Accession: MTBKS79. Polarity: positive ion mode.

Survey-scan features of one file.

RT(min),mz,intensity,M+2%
10.52,329.006,8.6e3,-
10.55,236.184,2.8e4,-
10.55,469.353,2.5e4,-
10.58,540.612,3.4e4,-
10.58,381.035,1.3e4,-
10.58,198.185,8.8e3,-
10.62,249.206,1.9e4,-
10.62,324.207,9.8e3,-
10.65,164.074,8.7e3,-
10.73,469.353,3.4e4,-
10.73,811.401,1.4e4,-
10.76,171.076,3.3e4,-
10.76,304.641,1.1e4,-
10.76,391.284,1.0e4,-
10.81,171.077,4.3e4,-
10.81,610.274,1.4e4,-
10.84,259.091,2.5e4,-
10.87,259.088,1.9e4,-
10.87,171.074,1.1e4,-
10.87,332.126,9.3e3,-
10.90,332.134,5.4e4,-
10.90,332.131,1.5e4,-
10.93,377.041,5.0e4,-
10.93,224.185,1.6e4,-
10.96,381.035,1.4e4,-
10.96,380.036,1.0e4,-
10.96,324.206,9.7e3,-
10.99,1146.752,1.6e4,-
11.14,294.263,9.2e3,-
11.14,188.016,9.2e3,-
11.20,1123.676,1.5e4,-
11.23,334.149,1.5e4,-
11.23,268.061,9.2e3,-
11.28,391.284,1.2e4,-
11.31,613.159,3.7e4,-
11.31,307.081,2.0e4,-
11.31,249.206,1.9e4,-
11.31,307.077,1.5e4,-
11.31,1124.680,1.1e4,-
11.31,268.061,9.2e3,-
